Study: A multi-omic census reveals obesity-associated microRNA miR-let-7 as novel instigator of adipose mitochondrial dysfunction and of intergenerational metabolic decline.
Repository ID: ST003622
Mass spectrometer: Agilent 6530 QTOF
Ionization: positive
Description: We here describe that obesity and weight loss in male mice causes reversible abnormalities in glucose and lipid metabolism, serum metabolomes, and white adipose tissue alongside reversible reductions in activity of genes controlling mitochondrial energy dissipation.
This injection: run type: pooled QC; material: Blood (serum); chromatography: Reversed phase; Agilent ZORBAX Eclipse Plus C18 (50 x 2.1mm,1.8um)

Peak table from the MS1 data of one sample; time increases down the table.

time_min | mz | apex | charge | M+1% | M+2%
3.72 | 330.011 | 7.2e2 | - | - | -
3.73 | 436.194 | 1.9e3 | - | - | -
3.73 | 230.138 | 1.3e3 | - | - | -
3.73 | 334.185 | 1.0e3 | - | - | -
3.73 | 207.987 | 1.1e3 | - | - | -
3.73 | 146.079 | 1.0e3 | - | - | -
3.73 | 419.313 | 7.7e2 | - | - | -
3.73 | 186.075 | 7.3e2 | - | - | -
3.74 | 100.155 | 2.4e3 | - | - | -
3.74 | 280.137 | 2.0e3 | - | - | -
3.74 | 359.194 | 1.4e3 | - | - | -
3.74 | 90.508 | 1.2e3 | - | - | -
3.74 | 260.159 | 1.1e3 | - | - | -
3.74 | 89.009 | 8.8e2 | - | - | -
3.74 | 42.034 | 3.1e3 | - | - | -
3.74 | 167.013 | 1.8e3 | - | - | -
3.74 | 61.040 | 1.5e3 | - | - | -
3.74 | 183.986 | 9.9e2 | - | - | -
3.74 | 180.993 | 7.3e2 | - | - | -
3.74 | 105.041 | 7.0e2 | - | - | -
3.75 | 154.968 | 1.5e3 | - | - | -
3.75 | 188.092 | 1.2e3 | - | - | -
3.75 | 191.082 | 4.3e3 | - | - | -
3.75 | 463.249 | 7.8e2 | - | - | -
3.76 | 216.087 | 3.6e3 | - | - | -
3.76 | 178.054 | 2.5e3 | - | - | -
3.76 | 252.074 | 1.2e3 | - | - | -
3.76 | 151.095 | 1.2e3 | - | - | -
3.76 | 130.049 | 1.0e3 | - | - | -
3.76 | 107.070 | 8.7e2 | - | - | -
3.77 | 133.086 | 4.3e3 | - | - | -
3.77 | 279.075 | 2.4e3 | - | - | -
3.77 | 177.113 | 2.2e3 | - | - | -
3.77 | 223.988 | 1.4e3 | - | - | -
3.77 | 96.961 | 7.8e2 | - | - | -
3.77 | 89.060 | 4.1e3 | - | - | -
3.77 | 240.180 | 1.4e3 | - | - | -
3.77 | 235.077 | 1.4e3 | - | - | -
3.78 | 203.139 | 1.9e3 | - | - | -
3.78 | 81.938 | 1.5e3 | - | - | -
